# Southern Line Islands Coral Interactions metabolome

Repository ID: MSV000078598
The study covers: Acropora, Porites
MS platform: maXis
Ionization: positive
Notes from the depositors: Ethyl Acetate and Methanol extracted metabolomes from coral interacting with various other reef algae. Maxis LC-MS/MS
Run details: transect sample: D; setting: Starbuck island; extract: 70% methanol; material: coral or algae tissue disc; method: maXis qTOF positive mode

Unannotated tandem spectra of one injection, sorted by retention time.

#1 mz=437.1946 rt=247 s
<peaks>
- 437.1902 [100]
- 435.2526 [64]
- 238.9103 [41]
- 373.0372 [36]
- 201.0357 [33]
- 195.0668 [32]
- 410.8345 [32]
- 183.0971 [32]
- 203.0841 [32]
- 198.1394 [31]
- 312.2086 [31]
- 293.0904 [29]
- 317.1161 [29]
- 182.0747 [27]
- 290.9102 [27]
- 372.1996 [26]
- 305.1379 [26]
- 339.8611 [26]
- 251.1065 [25]
- 262.1412 [25]
- 379.1668 [25]
- 389.8645 [25]
- 376.1730 [24]
- 419.7905 [24]
- 162.0557 [24]
- 257.1668 [24]
- 232.9064 [23]
- 253.1418 [23]
- 258.1828 [22]
- 287.0497 [22]
- 288.1196 [22]
- 263.1638 [21]
- 402.1786 [21]
- 404.1769 [21]
- 378.8685 [21]
- 114.0991 [20]
</peaks>

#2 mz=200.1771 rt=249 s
<peaks>
- 120.9535 [100]
- 140.9601 [58]
- 156.9672 [54]
- 148.9536 [43]
- 116.9293 [42]
- 158.9568 [42]
- 96.9430 [40]
- 174.9857 [37]
- 194.9891 [36]
- 50.0479 [36]
- 152.9568 [36]
- 154.9596 [35]
- 101.9527 [34]
- 134.9385 [34]
- 150.9559 [31]
- 122.9515 [29]
- 160.9682 [28]
- 168.9666 [28]
- 103.0547 [26]
- 117.9798 [26]
- 121.9539 [25]
- 184.0761 [25]
- 79.9368 [23]
- 138.9525 [21]
- 133.0263 [20]
- 134.9570 [12]
- 133.0699 [8]
- 193.0940 [4]
</peaks>

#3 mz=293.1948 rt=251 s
<peaks>
- 194.0836 [100]
- 212.0997 [90]
- 230.1063 [83]
- 160.1307 [77]
- 114.0885 [73]
- 104.1100 [64]
- 143.0901 [62]
- 242.1330 [62]
- 221.1602 [61]
- 161.0084 [59]
- 287.0497 [58]
- 174.8748 [53]
- 184.1165 [53]
- 206.0504 [52]
- 240.1209 [52]
- 250.9110 [52]
- 236.1373 [51]
- 239.1038 [51]
- 284.1300 [51]
- 123.0486 [50]
- 224.0585 [50]
- 257.1171 [50]
- 138.9656 [49]
- 139.0406 [49]
- 226.1818 [47]
- 112.9877 [46]
- 195.1196 [46]
- 248.1129 [46]
- 275.1239 [46]
- 269.9193 [44]
- 164.9239 [43]
- 198.9331 [43]
- 232.1719 [43]
- 176.9894 [42]
- 199.1212 [42]
- 102.0910 [40]
</peaks>

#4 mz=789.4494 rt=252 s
<peaks>
- 789.4417 [100]
- 678.4617 [45]
- 662.6851 [36]
- 211.0862 [28]
- 787.4845 [27]
- 353.2996 [25]
- 676.7261 [24]
- 280.1180 [24]
- 658.6844 [23]
- 595.8003 [22]
- 653.6267 [22]
- 310.1648 [21]
- 678.6380 [21]
- 241.0715 [19]
- 666.7648 [19]
- 677.9693 [19]
- 599.7518 [16]
- 706.1273 [15]
- 674.7341 [14]
- 568.7097 [13]
- 690.3336 [12]
- 787.7526 [12]
- 786.7585 [10]
- 548.8276 [8]
- 691.1444 [7]
- 112.0671 [4]
- 343.0531 [4]
- 609.6778 [4]
- 754.2110 [4]
</peaks>

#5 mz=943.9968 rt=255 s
<peaks>
- 944.0004 [100]
- 766.2092 [60]
- 710.0829 [59]
- 230.0925 [51]
- 209.1097 [47]
- 187.0526 [46]
- 611.2704 [45]
- 365.2049 [44]
- 653.7939 [41]
- 751.7824 [41]
- 793.7068 [41]
- 409.1893 [39]
- 733.7516 [39]
- 803.8718 [38]
- 664.6533 [35]
- 755.1697 [34]
- 830.6252 [34]
- 858.2306 [34]
- 729.6168 [32]
- 99.0628 [31]
- 463.0367 [31]
- 686.6979 [31]
- 686.7657 [31]
- 757.6769 [31]
- 767.2012 [31]
- 865.6050 [31]
- 852.6420 [30]
- 807.7194 [29]
- 704.8418 [27]
- 716.8934 [27]
- 838.7505 [27]
- 848.5090 [20]
- 449.1416 [18]
- 852.5781 [16]
- 321.1582 [13]
- 786.1158 [13]
</peaks>

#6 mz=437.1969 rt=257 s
<peaks>
- 437.1946 [100]
- 208.0867 [22]
- 299.1010 [21]
- 423.0183 [21]
- 268.0814 [19]
- 256.9019 [19]
- 434.2554 [18]
- 298.0039 [18]
- 370.8913 [18]
- 403.1734 [18]
- 133.0858 [17]
- 265.8829 [17]
- 215.1104 [17]
- 314.8553 [17]
- 315.8944 [16]
- 204.0296 [15]
- 311.1017 [15]
- 90.0278 [14]
- 270.1384 [14]
- 281.9267 [14]
- 321.2088 [14]
- 185.1150 [14]
- 318.8837 [14]
- 404.2088 [14]
- 313.2046 [14]
- 345.1944 [14]
- 385.2018 [14]
- 284.1165 [13]
- 396.8714 [13]
- 347.1094 [12]
- 379.1590 [12]
- 220.8731 [12]
- 395.9282 [12]
- 121.1024 [11]
- 239.1349 [11]
- 366.8812 [11]
</peaks>

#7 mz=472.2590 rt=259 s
<peaks>
- 472.2599 [100]
- 432.7512 [13]
- 436.3734 [12]
- 469.7389 [11]
- 102.0671 [11]
- 240.0901 [11]
- 416.4004 [10]
- 365.1220 [10]
- 166.0864 [10]
- 285.1307 [10]
- 340.4006 [9]
- 358.2706 [9]
- 469.2480 [9]
- 340.1693 [9]
- 144.0798 [9]
- 177.1139 [9]
- 205.1229 [9]
- 362.7148 [9]
- 187.1483 [8]
- 383.9996 [8]
- 407.1594 [8]
- 181.1041 [8]
- 239.0950 [8]
- 378.7910 [8]
- 432.5235 [8]
- 187.0176 [8]
- 272.0589 [8]
- 302.0825 [8]
- 423.8088 [8]
- 399.4410 [8]
- 133.0836 [7]
- 253.1925 [7]
- 358.4100 [7]
- 468.8895 [7]
- 274.8301 [7]
- 361.1509 [7]
</peaks>

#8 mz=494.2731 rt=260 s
<peaks>
- 494.2701 [100]
- 475.1636 [24]
- 102.0708 [19]
- 446.4255 [18]
- 188.1023 [17]
- 118.9805 [15]
- 416.9241 [14]
- 461.2658 [14]
- 144.0773 [13]
- 177.1084 [13]
- 447.8650 [13]
- 457.5458 [13]
- 381.8726 [13]
- 394.8316 [13]
- 414.2785 [13]
- 484.2133 [13]
- 123.1170 [13]
- 397.2002 [13]
- 415.8640 [13]
- 312.8768 [12]
- 334.1716 [12]
- 284.1063 [12]
- 451.9135 [12]
- 355.8331 [12]
- 359.0807 [12]
- 407.9064 [12]
- 491.3081 [12]
- 164.9186 [11]
- 446.8420 [11]
- 181.0477 [11]
- 255.1119 [11]
- 433.1566 [11]
- 277.2174 [10]
- 384.8499 [10]
- 288.9104 [10]
- 314.1702 [10]
</peaks>

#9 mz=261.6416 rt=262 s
<peaks>
- 236.9461 [100]
- 145.0729 [72]
- 172.0984 [52]
- 210.0609 [50]
- 138.9916 [50]
- 191.9656 [45]
- 260.1147 [45]
- 179.9487 [44]
- 216.9416 [43]
- 165.1615 [42]
- 218.9338 [41]
- 178.1191 [40]
- 169.0489 [39]
- 206.9311 [39]
- 126.0182 [37]
- 185.0980 [37]
- 196.9811 [37]
- 230.0958 [37]
- 190.9136 [36]
- 209.0121 [36]
- 255.9647 [36]
- 187.9932 [35]
- 152.8876 [33]
- 161.0209 [33]
- 161.0411 [32]
- 259.1686 [32]
- 92.0997 [31]
- 171.0295 [31]
- 197.1068 [31]
- 242.9573 [31]
- 173.0082 [30]
- 198.8908 [30]
- 198.9217 [29]
- 236.0790 [28]
- 125.0414 [27]
- 171.0633 [27]
</peaks>

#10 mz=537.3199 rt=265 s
<peaks>
- 537.3202 [100]
- 124.0798 [44]
- 131.0458 [41]
- 284.1476 [41]
- 520.2863 [39]
- 220.0486 [35]
- 336.0817 [34]
- 363.0945 [34]
- 264.9398 [33]
- 467.2151 [32]
- 426.8470 [31]
- 378.8380 [30]
- 391.4387 [30]
- 419.8360 [28]
- 520.2136 [28]
- 291.1925 [27]
- 468.8514 [27]
- 390.2189 [26]
- 261.1918 [25]
- 404.8140 [25]
- 422.7161 [25]
- 388.0947 [23]
- 446.8221 [21]
- 337.2504 [19]
- 369.2034 [19]
- 479.1880 [18]
- 251.0974 [18]
- 412.2888 [18]
- 429.6933 [18]
- 455.8413 [18]
- 249.8941 [16]
- 437.2227 [16]
- 453.1638 [15]
- 513.6925 [15]
- 516.1812 [15]
- 326.7228 [4]
</peaks>

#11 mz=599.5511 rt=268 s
<peaks>
- 599.5481 [100]
- 487.4235 [29]
- 460.4120 [21]
- 372.6986 [16]
- 355.1989 [15]
- 539.9576 [15]
- 331.0679 [14]
- 562.8392 [14]
- 477.2006 [13]
- 455.7509 [13]
- 515.8588 [13]
- 141.1442 [13]
- 432.2126 [12]
- 164.9237 [12]
- 486.4287 [12]
- 437.1924 [12]
- 140.1433 [12]
- 303.0551 [12]
- 307.8067 [11]
- 482.7472 [11]
- 262.1377 [11]
- 296.2470 [11]
- 504.2757 [11]
- 130.0471 [11]
- 140.0727 [11]
- 323.0125 [11]
- 391.2796 [10]
- 337.3665 [10]
- 488.3133 [10]
- 397.1209 [9]
- 470.4591 [9]
- 477.5093 [9]
- 522.2662 [9]
- 393.0776 [9]
- 394.9068 [9]
- 426.0979 [9]
</peaks>

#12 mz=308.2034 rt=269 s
<peaks>
- 210.1236 [100]
- 261.9154 [25]
- 234.0405 [24]
- 234.9641 [23]
- 296.9120 [23]
- 179.0820 [23]
- 186.1094 [23]
- 238.1570 [23]
- 263.9131 [22]
- 256.8921 [22]
- 211.1350 [21]
- 181.0477 [21]
- 244.9033 [21]
- 253.0371 [21]
- 128.0371 [20]
- 152.9565 [20]
- 204.0807 [20]
- 168.9508 [19]
- 218.0629 [19]
- 214.8972 [18]
- 243.1155 [18]
- 278.1228 [18]
- 308.2014 [18]
- 197.0509 [18]
- 212.0975 [17]
- 101.9502 [16]
- 306.1537 [16]
- 192.8711 [15]
- 197.0006 [15]
- 183.0672 [15]
- 251.1693 [14]
- 139.0053 [13]
- 116.9355 [13]
- 239.1655 [12]
- 206.1388 [9]
- 169.0233 [7]
</peaks>

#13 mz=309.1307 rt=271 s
<peaks>
- 211.1296 [100]
- 221.8858 [62]
- 251.1473 [61]
- 253.1258 [56]
- 260.9146 [56]
- 296.2129 [56]
- 260.9661 [52]
- 159.0695 [51]
- 174.9483 [50]
- 250.9203 [50]
- 272.0915 [50]
- 189.0125 [48]
- 218.0101 [48]
- 222.9247 [48]
- 242.0956 [48]
- 123.1214 [46]
- 238.1540 [46]
- 259.1013 [46]
- 189.1220 [44]
- 226.1278 [44]
- 237.0954 [44]
- 276.9061 [43]
- 172.0697 [41]
- 198.0945 [41]
- 261.2105 [41]
- 193.0426 [40]
- 240.0930 [40]
- 307.1192 [40]
- 190.1361 [39]
- 200.1025 [39]
- 286.8983 [39]
- 208.0412 [38]
- 221.0949 [35]
- 232.9366 [35]
- 240.9110 [34]
- 278.9401 [34]
</peaks>

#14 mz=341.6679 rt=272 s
<peaks>
- 260.1180 [100]
- 185.0985 [79]
- 205.0601 [64]
- 304.1617 [61]
- 146.9851 [58]
- 184.0864 [58]
- 229.0819 [57]
- 118.0251 [55]
- 230.0927 [52]
- 225.1712 [50]
- 322.1012 [50]
- 311.1508 [48]
- 159.0721 [47]
- 264.1733 [47]
- 270.8881 [47]
- 308.1982 [47]
- 186.1054 [46]
- 250.1234 [46]
- 179.0581 [45]
- 257.9078 [45]
- 324.1478 [45]
- 276.2078 [44]
- 339.2081 [44]
- 171.0790 [43]
- 210.0932 [43]
- 263.1701 [43]
- 263.2057 [43]
- 137.9280 [40]
- 228.0806 [40]
- 256.0222 [40]
- 282.0537 [40]
- 212.8511 [38]
- 95.0840 [37]
- 173.0947 [37]
- 226.1189 [37]
- 299.1147 [37]
</peaks>

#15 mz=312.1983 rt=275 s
<peaks>
- 159.0684 [100]
- 226.1269 [35]
- 268.0940 [19]
- 154.0784 [18]
- 132.0829 [18]
- 263.0503 [18]
- 168.0800 [18]
- 160.0758 [17]
- 195.0831 [17]
- 173.1442 [17]
- 155.0658 [17]
- 202.8483 [17]
- 255.9995 [17]
- 125.0124 [16]
- 198.0843 [16]
- 192.0812 [16]
- 161.0966 [15]
- 184.1189 [15]
- 227.1313 [15]
- 230.9176 [15]
- 198.9187 [14]
- 285.9576 [14]
- 283.1976 [14]
- 185.1162 [13]
- 228.1041 [13]
- 185.0795 [13]
- 224.9051 [13]
- 196.1131 [13]
- 213.1500 [13]
- 215.1072 [13]
- 264.1005 [13]
- 181.1065 [12]
- 269.1738 [12]
- 131.0750 [12]
- 182.0452 [12]
- 257.9010 [12]
</peaks>

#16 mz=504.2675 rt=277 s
<peaks>
- 504.2635 [100]
- 107.0837 [59]
- 144.0701 [59]
- 180.0287 [48]
- 241.0838 [46]
- 145.0992 [45]
- 398.0732 [44]
- 421.4105 [42]
- 110.1014 [41]
- 239.0885 [41]
- 369.8068 [41]
- 102.0668 [40]
- 485.2824 [40]
- 191.1611 [39]
- 336.2085 [39]
- 383.0869 [39]
- 274.1109 [38]
- 380.1747 [38]
- 277.1278 [37]
- 289.1100 [36]
- 374.1600 [36]
- 409.2500 [35]
- 434.1761 [35]
- 344.2152 [34]
- 228.1735 [33]
- 356.8851 [33]
- 430.8232 [33]
- 445.8242 [33]
- 238.9838 [31]
- 363.4121 [31]
- 377.2580 [31]
- 133.0892 [31]
- 253.1604 [31]
- 362.1837 [31]
- 376.2496 [31]
- 377.1845 [31]
</peaks>

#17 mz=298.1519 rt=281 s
<peaks>
- 140.1435 [100]
- 185.1144 [61]
- 212.1171 [61]
- 187.1129 [54]
- 128.0372 [51]
- 255.1884 [51]
- 47.0282 [48]
- 215.0025 [48]
- 210.0841 [46]
- 135.0424 [45]
- 154.0985 [45]
- 203.1351 [45]
- 136.1108 [44]
- 270.1515 [44]
- 193.0842 [43]
- 175.1064 [42]
- 220.0958 [41]
- 235.1199 [41]
- 173.0555 [40]
- 214.9441 [40]
- 148.0754 [39]
- 195.0973 [39]
- 265.1726 [39]
- 185.0900 [38]
- 107.0913 [37]
- 129.0255 [37]
- 131.0866 [37]
- 186.1123 [37]
- 218.8839 [37]
- 164.0763 [36]
- 166.1017 [36]
- 194.0894 [36]
- 215.1426 [35]
</peaks>

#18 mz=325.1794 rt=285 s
<peaks>
- 127.0327 [100]
- 226.1233 [85]
- 210.0865 [53]
- 126.0246 [39]
- 216.0919 [38]
- 246.0317 [38]
- 282.1332 [38]
- 162.9763 [37]
- 99.0093 [36]
- 110.9781 [36]
- 170.9068 [36]
- 107.0876 [35]
- 149.1573 [35]
- 178.0603 [35]
- 289.8919 [35]
- 126.0403 [34]
- 261.9311 [34]
- 171.0734 [34]
- 200.0177 [33]
- 224.1044 [33]
- 253.9081 [33]
- 170.0728 [32]
- 266.1912 [32]
- 130.0537 [31]
- 137.0292 [31]
- 284.0924 [31]
- 294.1810 [31]
- 209.9855 [30]
- 265.8920 [30]
- 113.9798 [29]
- 184.0755 [29]
- 257.9679 [29]
- 157.0523 [28]
- 160.1180 [28]
- 166.0167 [28]
- 208.1092 [27]
</peaks>

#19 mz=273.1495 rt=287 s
<peaks>
- 105.0736 [100]
- 198.9273 [77]
- 204.1063 [64]
- 231.1386 [64]
- 199.1042 [60]
- 217.1091 [59]
- 271.1711 [59]
- 203.0952 [55]
- 211.1643 [54]
- 158.9766 [53]
- 177.1270 [52]
- 194.0865 [52]
- 223.1089 [51]
- 226.9216 [49]
- 244.1314 [49]
- 145.1016 [48]
- 159.1222 [48]
- 216.0981 [48]
- 113.1125 [47]
- 235.1304 [47]
- 197.1040 [46]
- 202.0895 [46]
- 117.0539 [45]
- 197.0816 [45]
- 140.9551 [44]
- 164.9774 [44]
- 183.1211 [44]
- 222.1378 [44]
- 223.1446 [44]
- 171.0685 [43]
- 174.0491 [43]
</peaks>

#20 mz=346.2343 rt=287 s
<peaks>
- 230.1391 [100]
- 231.1366 [78]
- 244.1350 [71]
- 193.1111 [64]
- 155.0068 [61]
- 174.0757 [58]
- 126.0519 [57]
- 151.0403 [53]
- 263.8361 [52]
- 242.8833 [50]
- 173.1369 [49]
- 296.1990 [49]
- 129.0936 [45]
- 160.0780 [45]
- 158.1217 [44]
- 220.8820 [44]
- 215.0640 [43]
- 264.8976 [42]
- 224.1184 [42]
- 268.2089 [42]
- 314.2212 [42]
- 227.8886 [41]
- 249.1614 [41]
- 119.0524 [40]
- 137.0204 [40]
- 198.1201 [40]
- 246.1513 [40]
- 256.1308 [40]
- 257.9209 [40]
- 146.0626 [39]
- 230.1959 [39]
- 315.2312 [39]
- 102.0530 [38]
- 176.0641 [38]
- 197.1382 [38]
- 240.8766 [38]
</peaks>

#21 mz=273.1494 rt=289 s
<peaks>
- 147.1151 [100]
- 244.1331 [96]
- 107.0847 [95]
- 252.9671 [75]
- 253.1373 [60]
- 206.1111 [58]
- 158.1017 [56]
- 207.0769 [56]
- 224.1474 [54]
- 176.9202 [53]
- 150.0069 [52]
- 204.9343 [52]
- 180.1754 [51]
- 222.1340 [51]
- 223.1485 [51]
- 167.0055 [50]
- 253.1760 [50]
- 179.0764 [49]
- 131.0042 [48]
- 225.9957 [46]
- 235.1224 [46]
- 182.1015 [45]
- 185.0382 [45]
</peaks>

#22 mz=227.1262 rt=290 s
<peaks>
- 101.9461 [100]
- 148.9459 [76]
- 154.9691 [71]
- 138.9620 [69]
- 104.9561 [59]
- 174.9760 [58]
- 141.0093 [57]
- 200.9478 [57]
- 123.0793 [51]
- 122.9689 [50]
- 205.0056 [48]
- 136.9198 [47]
- 160.9904 [46]
- 126.9739 [43]
- 175.9816 [42]
- 120.9511 [39]
- 124.9945 [39]
- 145.0967 [39]
- 117.0667 [38]
- 168.0747 [38]
- 184.9678 [37]
- 156.9727 [34]
- 116.9720 [33]
- 192.0039 [31]
- 98.0689 [30]
- 222.8828 [30]
- 184.0837 [20]
</peaks>

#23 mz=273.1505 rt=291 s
<peaks>
- 149.0796 [100]
- 127.0748 [98]
- 192.1060 [97]
- 253.1428 [95]
- 161.1344 [93]
- 183.0913 [93]
- 235.1281 [91]
- 243.9041 [91]
- 146.0910 [88]
- 211.1438 [88]
- 269.9220 [88]
- 208.1064 [83]
- 213.1383 [83]
- 150.0508 [81]
- 150.0752 [81]
- 256.1586 [79]
- 206.1100 [78]
- 245.1429 [78]
- 266.1259 [78]
- 132.0017 [76]
- 182.1069 [76]
- 223.1503 [76]
- 228.0050 [76]
</peaks>

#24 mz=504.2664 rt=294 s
<peaks>
- 504.2626 [100]
- 147.1203 [39]
- 360.1719 [33]
- 403.7288 [32]
- 167.1371 [31]
- 334.8636 [30]
- 414.7773 [30]
- 312.0292 [30]
- 367.8197 [30]
- 343.1272 [29]
- 187.1211 [28]
- 292.2289 [28]
- 293.1541 [28]
- 376.2466 [28]
- 401.1973 [28]
- 442.2430 [28]
- 250.1769 [27]
- 408.3893 [27]
- 475.2654 [27]
- 482.2056 [27]
- 501.3030 [27]
- 118.0640 [27]
- 173.0110 [27]
- 241.1151 [27]
- 319.2428 [27]
- 359.2319 [27]
- 376.0340 [27]
- 127.0684 [26]
- 285.0232 [26]
- 321.1090 [26]
- 486.2613 [26]
- 420.1127 [25]
- 133.0790 [25]
- 333.3538 [25]
- 374.2491 [25]
- 137.1041 [24]
</peaks>

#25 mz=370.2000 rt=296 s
<peaks>
- 217.0737 [100]
- 370.1947 [77]
- 117.0733 [41]
- 231.0447 [41]
- 218.0856 [34]
- 144.0725 [34]
- 145.0632 [34]
- 324.1940 [33]
- 206.1158 [32]
- 151.0375 [31]
- 261.9218 [31]
- 368.2163 [31]
- 129.0299 [30]
- 205.1026 [30]
- 326.2112 [30]
- 213.9092 [30]
- 129.0819 [29]
- 284.1260 [29]
- 293.1751 [29]
- 125.1259 [28]
- 225.1112 [28]
- 269.1347 [28]
- 234.1227 [27]
- 244.1033 [27]
- 253.0021 [27]
- 255.0864 [27]
- 228.1765 [26]
- 339.0355 [26]
- 224.9828 [26]
- 315.1234 [26]
- 362.1421 [26]
- 132.0704 [25]
- 160.9426 [25]
- 276.0355 [25]
- 316.8499 [25]
- 104.0794 [24]
</peaks>

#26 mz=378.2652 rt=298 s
<peaks>
- 230.1912 [100]
- 144.0776 [71]
- 173.9785 [67]
- 271.0456 [62]
- 94.0296 [58]
- 209.1187 [58]
- 210.1218 [58]
- 344.2290 [58]
- 212.0993 [57]
- 169.0236 [56]
- 186.1261 [56]
- 217.0974 [56]
- 223.0766 [56]
- 162.1344 [55]
- 164.1071 [55]
- 176.0719 [55]
- 114.1247 [53]
- 170.1095 [53]
- 135.1258 [52]
- 146.1395 [52]
- 173.1290 [52]
- 211.1582 [52]
- 300.0659 [52]
- 133.0975 [51]
- 134.0567 [51]
- 190.0541 [51]
- 115.0494 [49]
- 157.0678 [49]
- 159.1047 [49]
- 166.0916 [49]
- 214.9064 [49]
- 248.1288 [49]
- 282.1944 [49]
- 348.1452 [49]
- 107.0880 [48]
- 147.1205 [48]
</peaks>

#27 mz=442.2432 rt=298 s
<peaks>
- 266.1931 [100]
- 312.1974 [65]
- 226.1219 [48]
- 395.2343 [38]
- 386.1520 [37]
- 170.7982 [36]
- 267.1907 [35]
- 294.1765 [35]
- 274.0918 [34]
- 424.2136 [32]
- 382.2040 [29]
- 439.2007 [29]
- 244.1039 [28]
- 396.1612 [28]
- 132.0799 [27]
- 290.2115 [27]
- 423.2503 [27]
- 282.1643 [27]
- 249.0954 [26]
- 286.1031 [26]
- 373.1682 [26]
- 159.0678 [25]
- 184.1099 [25]
- 198.1228 [25]
- 123.0819 [25]
- 197.1239 [25]
- 225.1176 [25]
- 312.0928 [25]
- 130.0502 [24]
- 183.1080 [24]
- 208.0956 [24]
- 295.0737 [24]
- 413.3116 [24]
- 440.0320 [24]
- 95.0844 [24]
- 288.1161 [24]
</peaks>

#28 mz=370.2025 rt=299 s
<peaks>
- 217.0731 [100]
- 352.1896 [92]
- 370.2017 [81]
- 282.1073 [75]
- 324.1909 [48]
- 166.0813 [47]
- 147.9544 [45]
- 153.0650 [45]
- 288.0464 [44]
- 233.9129 [43]
- 269.2070 [43]
- 218.0749 [41]
- 140.1483 [41]
- 340.1327 [41]
- 230.1202 [40]
- 258.9158 [40]
- 353.1881 [40]
- 195.0807 [39]
- 243.9482 [39]
- 127.0370 [38]
- 255.8503 [38]
- 280.9451 [38]
- 278.8606 [37]
- 224.1003 [36]
- 297.1422 [36]
- 326.2009 [36]
- 256.1274 [34]
- 284.1301 [33]
- 323.0630 [33]
- 199.1241 [32]
- 349.2711 [32]
- 244.0695 [32]
- 278.1829 [32]
- 109.0640 [31]
- 242.0742 [31]
- 121.0652 [30]
</peaks>

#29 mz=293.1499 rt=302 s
<peaks>
- 198.1363 [100]
- 181.1038 [82]
- 187.0799 [81]
- 223.1504 [81]
- 189.9850 [76]
- 178.0100 [75]
- 202.0752 [72]
- 221.1332 [72]
- 226.1238 [71]
- 181.0744 [68]
- 232.9606 [68]
- 235.1256 [68]
- 147.0863 [67]
- 212.1284 [67]
- 262.1472 [67]
- 160.1408 [65]
- 99.0094 [64]
- 140.1103 [64]
- 211.9458 [64]
- 159.1020 [62]
- 227.9059 [61]
- 230.0383 [61]
- 157.1049 [60]
- 234.9486 [60]
- 152.0911 [58]
- 91.0559 [57]
- 105.0729 [57]
- 107.0816 [57]
- 112.1134 [57]
- 194.9080 [57]
- 237.7577 [57]
- 180.0821 [56]
- 235.0646 [56]
- 235.2447 [56]
- 139.0357 [54]
</peaks>

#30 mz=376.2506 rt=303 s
<peaks>
- 228.1737 [100]
- 209.1056 [77]
- 187.1210 [66]
- 203.1464 [66]
- 276.1052 [64]
- 343.4110 [60]
- 282.1305 [59]
- 230.1883 [57]
- 174.0965 [56]
- 253.1322 [56]
- 260.2207 [55]
- 106.0687 [54]
- 143.0947 [54]
- 145.1185 [53]
- 211.1065 [53]
- 156.0814 [51]
- 186.1340 [51]
- 110.0911 [50]
- 137.0482 [50]
- 148.1166 [50]
- 210.1107 [49]
- 144.0798 [48]
- 163.1098 [48]
- 148.0754 [47]
- 149.0844 [47]
- 176.0638 [47]
- 261.1302 [47]
- 312.2260 [47]
- 351.3533 [47]
- 136.0759 [46]
- 342.2485 [46]
- 190.1190 [45]
- 214.0404 [44]
- 223.1358 [44]
- 251.1190 [44]
- 326.2258 [44]
</peaks>
